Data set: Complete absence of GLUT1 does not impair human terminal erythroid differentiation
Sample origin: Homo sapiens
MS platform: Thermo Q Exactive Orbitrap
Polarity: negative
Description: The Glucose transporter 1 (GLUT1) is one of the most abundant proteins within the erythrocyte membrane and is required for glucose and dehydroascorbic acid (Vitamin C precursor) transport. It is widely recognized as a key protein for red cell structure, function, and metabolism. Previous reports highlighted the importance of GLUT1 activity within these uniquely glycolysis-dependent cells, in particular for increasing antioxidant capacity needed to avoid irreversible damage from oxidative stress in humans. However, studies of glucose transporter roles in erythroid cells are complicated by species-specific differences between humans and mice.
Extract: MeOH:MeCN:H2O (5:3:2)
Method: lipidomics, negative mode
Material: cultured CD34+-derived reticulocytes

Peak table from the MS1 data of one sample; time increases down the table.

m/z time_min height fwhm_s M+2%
204.940 0.51 1.9e4 35 -
219.102 0.51 1.5e4 3 -
367.105 0.52 1.3e5 9 -
235.134 0.52 5.2e4 5 -
281.176 0.52 4.9e4 4 -
203.904 0.52 2.5e4 42 -
425.187 0.52 1.7e4 3 -
212.927 0.52 1.7e4 29 -
287.129 0.53 5.5e4 4 -
179.093 0.53 1.9e4 40 -
343.130 0.53 1.8e4 4 -
263.151 0.53 1.6e4 31 -
267.124 0.54 9.7e4 4 -
156.894 0.54 9.1e4 42 -
202.903 0.54 4.3e4 43 -
132.867 0.54 3.0e4 43 -
329.234 0.55 6.9e4 5 -
158.892 0.55 5.7e4 45 -
159.938 0.55 1.9e4 64 -
174.933 0.55 1.3e4 20 -
201.904 0.55 4.4e4 36 -
206.905 0.55 2.6e4 41 -
284.162 0.55 1.5e4 28 -
301.145 0.55 1.4e4 3 -
219.007 0.56 1.3e4 3 -
279.160 0.57 9.4e4 4 -
204.903 0.57 6.5e4 44 -
215.165 0.57 3.9e4 8 -
153.091 0.57 2.2e4 16 -
258.036 0.57 2.2e4 4 -
297.171 0.57 1.5e4 5 -
235.097 0.57 2.4e4 4 -
150.001 0.57 1.6e4 10 -
209.154 0.58 9.3e4 6 -
307.155 0.58 5.7e4 4 -
253.145 0.59 2.9e4 3 -
215.128 0.59 1.6e4 8 -
236.992 0.59 1.2e4 4 -
293.176 0.60 1.1e5 4 -
221.191 0.60 2.5e4 4 -
216.999 0.60 1.6e4 4 -
221.082 0.60 1.6e4 5 -
248.174 0.60 1.5e4 3 -
253.098 0.61 2.2e4 4 -
405.265 0.61 1.9e4 2 -
167.070 0.61 1.2e4 7 -
277.145 0.62 1.2e5 5 -
265.181 0.62 1.1e5 5 -
311.187 0.62 6.3e4 7 -
271.109 0.62 4.1e4 4 -
205.159 0.62 3.5e4 5 -
893.156 0.62 1.3e4 3 -
291.160 0.62 1.1e5 4 -
243.160 0.62 3.5e4 5 -
165.102 0.62 2.3e4 51 -
343.130 0.62 1.4e4 3 -
213.113 0.62 1.1e4 4 -
187.133 0.63 3.5e4 7 -
238.119 0.63 1.5e4 24 -
391.174 0.64 2.4e4 3 -
270.252 0.64 1.2e4 4 -
239.129 0.64 1.2e4 5 -
195.102 0.64 1.7e4 5 -
179.101 0.64 1.6e4 9 -
249.136 0.64 1.5e4 21 -
223.134 0.65 4.9e4 8 -
200.903 0.65 2.6e4 40 -
287.151 0.65 1.1e4 4 -
251.129 0.65 1.1e4 3 -
270.216 0.66 1.3e4 8 -
155.107 0.68 2.8e4 52 -
180.113 0.68 1.6e4 47 -
238.156 0.68 1.2e4 7 -
156.027 0.68 1.1e4 2 -
268.983 0.69 3.8e4 5 -
312.973 0.69 1.6e4 3 -
164.894 0.69 6.0e4 44 -
238.870 0.69 1.5e4 21 -
621.930 0.69 1.1e4 6 -
285.119 0.70 6.3e4 4 -
301.097 0.70 5.6e4 4 -
309.205 0.70 3.7e4 3 -
1117.211 0.70 1.2e4 7 -
319.070 0.71 6.0e4 4 -
320.069 0.71 4.0e4 3 -
307.114 0.71 3.9e4 4 -
201.149 0.71 3.0e4 5 -
201.066 0.71 2.9e4 4 -
299.186 0.71 2.4e4 5 -
211.094 0.71 2.1e4 2 -
278.184 0.71 2.0e4 14 -
325.178 0.71 1.7e4 2 -
165.055 0.71 1.7e4 5 -
146.024 0.71 1.4e4 21 -
260.140 0.71 1.3e4 5 -
160.097 0.71 1.2e4 4 -
286.166 0.71 1.2e4 4 -
321.065 0.71 3.0e4 6 -
162.939 0.71 2.6e4 32 -
196.097 0.71 1.3e4 9 -
158.089 0.71 1.1e4 5 -
327.182 0.72 5.6e4 4 -
212.129 0.72 2.1e4 63 -
195.077 0.72 1.5e4 20 -
239.201 0.72 1.3e4 18 -
245.151 0.72 1.2e4 9 -
163.087 0.73 6.5e4 64 -
153.066 0.73 4.6e4 58 -
171.113 0.73 2.7e4 64 -
249.149 0.73 2.1e4 7 -
173.071 0.73 1.4e4 20 -
167.070 0.73 1.3e4 2 -
223.120 0.73 1.2e4 7 -
247.170 0.74 8.4e4 5 -
202.029 0.74 2.5e4 3 -
270.146 0.74 1.9e4 44 -
199.108 0.74 1.9e4 32 -
237.149 0.74 1.2e4 4 -
156.102 0.74 1.5e4 24 -
170.093 0.74 1.5e4 20 -
242.080 0.74 1.4e4 6 -
233.104 0.74 1.2e4 2 -
162.066 0.75 3.6e4 44 -
178.061 0.75 1.6e4 27 -
201.021 0.75 1.4e4 2 -
173.092 0.75 1.3e4 19 -
133.039 0.76 2.5e4 44 -
171.077 0.76 1.8e4 53 -
175.062 0.76 1.4e4 15 -
241.109 0.76 1.3e4 10 -
287.151 0.76 1.3e4 11 -
215.128 0.76 1.2e4 9 -
1115.212 0.76 1.2e4 4 -
280.950 0.76 1.1e4 6 -
153.102 0.77 1.2e5 86 -
191.093 0.77 3.1e4 40 -
134.035 0.77 2.7e4 46 -
179.101 0.77 1.7e4 15 -
195.855 0.77 1.1e4 2 -
305.069 0.78 1.3e4 6 -
241.144 0.78 1.3e4 4 -
243.135 0.79 1.1e4 5 -
314.078 0.79 1.1e4 3 -
165.066 0.79 4.7e4 57 -
474.228 0.79 1.9e4 3 -
311.150 0.79 1.6e4 5 -
261.136 0.79 1.5e4 22 -
143.082 0.79 1.5e4 24 -
235.170 0.79 1.3e4 3 -
209.154 0.79 1.2e4 3 -
141.010 0.79 9.2e3 2 -
222.124 0.80 3.6e4 42 -
251.165 0.80 2.8e4 10 -
145.051 0.80 2.0e4 21 -
146.081 0.80 2.0e4 47 -
174.113 0.80 1.9e4 61 -
391.174 0.80 1.9e4 5 -
266.151 0.80 1.8e4 32 -
331.153 0.80 1.6e4 3 -
188.092 0.80 1.1e4 6 -
195.138 0.80 1.0e4 3 -
127.086 0.81 8.2e4 53 -
183.113 0.81 7.5e4 78 -
180.077 0.81 2.5e4 41 -
231.125 0.81 2.1e4 43 -
177.077 0.81 1.8e4 31 -
142.086 0.81 1.3e4 11 -
216.114 0.81 1.3e4 8 -
194.955 0.81 1.1e4 3 -
231.175 0.81 5.1e4 5 -
281.176 0.81 5.0e4 9 -
161.071 0.81 2.3e4 46 -
169.061 0.81 2.0e4 54 -
142.050 0.81 1.8e4 61 -
252.135 0.81 1.6e4 30 -
246.125 0.81 1.5e4 22 -
141.021 0.81 1.3e4 6 -
141.055 0.81 1.2e4 12 -
273.136 0.81 1.2e4 7 -
286.166 0.81 1.2e4 3 -
218.130 0.81 9.4e3 3 -
164.082 0.82 1.0e5 56 -
149.071 0.82 9.8e4 74 -
217.109 0.82 3.5e4 41 -
203.093 0.82 3.0e4 41 -
159.067 0.82 2.4e4 39 -
247.120 0.82 1.6e4 22 -
131.035 0.82 1.5e4 18 -
226.119 0.82 1.5e4 15 -
267.172 0.82 1.4e4 8 -
137.071 0.83 1.2e5 68 -
126.055 0.83 3.2e4 62 -
171.067 0.83 2.8e4 37 -
144.056 0.83 1.9e4 40 -
1117.213 0.83 1.2e4 9 -
207.124 0.83 1.1e4 10 -
252.074 0.83 1.1e4 4 -
245.150 0.83 1.1e4 6 -
204.026 0.83 1.1e4 2 -
240.871 0.84 1.9e4 59 -
279.160 0.84 1.6e4 9 -
212.845 0.84 1.5e4 17 -
240.135 0.84 1.3e4 8 -
269.140 0.84 1.2e4 3 -
227.165 0.85 1.0e5 10 -
327.182 0.85 4.6e4 4 -
157.051 0.85 1.8e4 19 -
240.090 0.86 1.1e4 4 -
132.044 0.86 1.3e4 13 -
378.134 0.86 1.1e4 5 -
214.851 0.87 4.2e4 32 -
139.087 0.87 3.9e4 83 -
271.191 0.87 1.9e4 6 -
206.129 0.87 1.3e4 6 -
216.848 0.88 1.4e4 16 -
270.215 0.88 1.3e4 13 -
241.119 0.88 1.2e4 12 -
1178.178 0.88 1.1e4 3 -
160.097 0.88 1.0e4 6 -
176.858 0.89 1.3e5 33 -
195.113 0.89 5.0e4 58 -
263.165 0.89 3.1e4 5 -
147.067 0.89 1.6e4 28 -
151.070 0.89 1.1e4 3 -
156.066 0.89 2.1e4 63 -
189.077 0.89 2.1e4 32 -
295.155 0.89 2.0e4 3 -
1116.214 0.89 1.5e4 14 -
307.155 0.90 1.5e4 4 -
195.138 0.90 1.3e4 5 -
227.065 0.90 1.2e4 5 -
182.921 0.90 1.2e4 10 -
259.120 0.90 9.7e3 3 -
209.154 0.91 1.8e5 4 -
893.157 0.91 1.4e4 8 -
409.096 0.91 1.4e4 3 -
167.070 0.91 1.2e4 9 -
141.021 0.91 1.1e4 4 -
134.896 0.91 1.8e4 17 -
183.004 0.91 1.3e4 7 -
218.958 0.91 1.2e4 3 -
260.141 0.91 1.1e4 9 -
237.871 0.91 1.1e4 4 -
265.181 0.92 3.0e4 5 -
134.071 0.92 1.3e4 14 -
243.160 0.92 1.1e4 8 -
223.120 0.92 1.1e4 3 -
133.051 0.93 9.6e3 4 -
181.856 0.93 4.1e4 31 -
229.181 0.93 1.9e4 8 -
271.228 0.93 1.4e4 10 -
238.913 0.93 1.1e4 7 -
289.145 0.94 4.1e4 5 -
215.165 0.94 2.3e4 5 -
167.833 0.94 1.2e4 6 -
249.113 0.95 1.5e5 4 -
178.977 0.95 1.1e4 4 -
197.060 0.96 1.6e4 2 -
201.149 0.96 1.3e4 6 -
375.158 0.96 5.7e4 5 -
151.087 0.96 5.7e4 60 -
211.145 0.96 2.7e4 65 -
154.098 0.96 2.7e4 57 -
206.850 0.98 6.4e4 33 -
180.855 0.98 5.7e4 32 -
478.198 0.98 3.5e4 3 -
270.207 0.98 3.3e4 4 -
173.081 0.98 2.5e4 46 -
968.195 0.98 2.3e4 58 -
215.128 0.98 1.7e4 8 -
214.152 0.98 1.7e4 6 -
299.026 0.98 1.3e4 4 -
249.186 0.99 1.3e5 4 -
193.159 0.99 1.1e5 4 -
179.859 0.99 9.9e4 31 -
211.108 0.99 7.9e4 188 -
208.848 0.99 5.8e4 28 -
269.151 0.99 4.8e4 67 -
137.891 0.99 4.4e4 15 -
457.182 0.99 4.2e4 3 -
135.055 0.99 3.7e4 49 -
224.165 0.99 3.4e4 4 -
197.129 0.99 3.3e4 83 -
353.132 0.99 3.3e4 3 -
473.239 0.99 2.8e4 4 -
167.107 0.99 2.7e4 6 -
131.070 0.99 2.5e4 62 -
150.889 0.99 2.3e4 26 -
231.135 0.99 2.3e4 60 -
213.847 0.99 2.2e4 21 -
469.055 0.99 1.9e4 2 -
275.151 0.99 1.7e4 40 -
202.939 0.99 1.7e4 30 -
473.155 0.99 1.7e4 3 -
371.066 0.99 1.6e4 52 -
356.172 1.00 1.8e5 4 -
192.115 1.00 1.6e5 4 -
241.144 1.00 1.4e5 3 -
185.554 1.00 1.1e5 4 -
291.160 1.00 1.1e5 4 102
378.153 1.00 1.1e5 4 -
587.359 1.00 1.1e5 3 -
182.861 1.00 1.1e5 33 -
351.134 1.00 1.0e5 4 -
125.071 1.00 6.5e4 48 -
169.097 1.00 6.0e4 72 -
209.129 1.00 4.6e4 72 -
177.091 1.00 4.4e4 5 -
204.114 1.00 4.3e4 42 -
219.175 1.00 4.1e4 5 -
174.992 1.00 3.8e4 71 -
205.123 1.00 3.4e4 5 -
367.108 1.00 3.2e4 5 -
412.075 1.00 3.1e4 4 -
231.175 1.00 2.9e4 4 -
451.165 1.00 2.9e4 2 -
361.164 1.00 2.6e4 3 -
158.081 1.00 2.5e4 64 -
531.274 1.00 2.5e4 3 -
250.119 1.00 2.4e4 6 -
131.060 1.00 2.2e4 44 -
140.082 1.00 2.0e4 52 -
325.166 1.00 2.0e4 4 -
409.116 1.00 2.0e4 3 -
1028.159 1.00 2.0e4 40 -
207.138 1.00 1.9e4 8 -
184.051 1.00 1.9e4 4 -
235.120 1.00 1.8e4 33 -
409.095 1.00 1.8e4 3 -
745.139 1.00 1.7e4 44 -
270.252 1.00 1.5e4 19 -
135.894 1.01 1.2e5 20 -
144.066 1.01 4.2e4 66 -
297.171 1.01 3.7e4 4 -
410.114 1.01 3.4e4 4 -
147.055 1.01 3.2e4 46 -
471.056 1.01 3.2e4 4 -
255.135 1.01 2.6e4 63 -
198.088 1.01 1.4e4 36 -
218.094 1.01 4.3e4 5 -
214.846 1.01 4.1e4 28 -
394.128 1.01 2.0e4 7 -
226.145 1.01 2.0e4 63 -
1176.179 1.01 1.8e4 35 -
377.208 1.01 1.8e4 2 -
579.027 1.01 1.7e4 6 -
327.135 1.01 1.7e4 4 -
227.129 1.01 1.7e4 58 -
232.109 1.01 1.7e4 25 -
150.001 1.01 1.5e4 46 -
174.860 1.02 1.7e5 32 -
212.849 1.02 1.1e5 31 -
209.849 1.02 7.9e4 33 -
265.111 1.02 5.8e4 5 -
179.856 1.02 4.8e4 31 -
211.850 1.02 3.4e4 31 -
202.029 1.02 3.3e4 4 -
182.009 1.02 2.3e4 60 -
226.994 1.02 2.1e4 46 -
190.855 1.02 2.0e4 31 -
182.856 1.03 1.0e5 32 -
132.899 1.03 4.5e4 19 -
250.145 1.03 1.8e4 31 -
227.065 1.03 1.7e4 7 -
204.940 1.03 1.5e4 27 -
170.081 1.04 2.8e4 65 -
177.859 1.04 1.8e5 32 -
184.858 1.04 4.0e4 32 -
328.059 1.04 2.9e4 8 -
172.829 1.04 2.3e4 12 -
562.906 1.04 2.1e4 5 -
252.074 1.04 1.9e4 5 -
313.021 1.04 1.6e4 3 -
178.858 1.05 1.8e5 32 -
320.062 1.05 1.1e5 9 -
163.839 1.05 7.9e4 8 -
217.029 1.05 6.2e4 7 -
967.197 1.05 3.5e4 61 -
196.854 1.05 3.3e4 32 -
157.862 1.05 2.3e4 6 -
487.100 1.05 2.3e4 7 -
154.868 1.05 2.3e4 5 -
265.050 1.05 2.1e4 7 -
201.149 1.05 1.7e4 6 -
1177.178 1.05 1.6e4 27 -
303.055 1.05 1.5e4 4 -
177.077 1.05 1.3e4 5 -
153.867 1.06 1.9e5 7 -
215.032 1.06 1.8e5 8 -
155.865 1.06 1.3e5 7 -
211.075 1.06 9.7e4 7 -
165.836 1.06 8.1e4 7 -
354.061 1.06 7.5e4 10 -
210.848 1.06 6.8e4 32 -
540.054 1.06 6.0e4 7 -
278.982 1.06 2.8e4 8 -
167.833 1.06 2.5e4 5 -
218.103 1.06 1.5e4 2 -
249.055 1.06 1.5e4 4 -
235.120 1.06 1.4e4 6 -
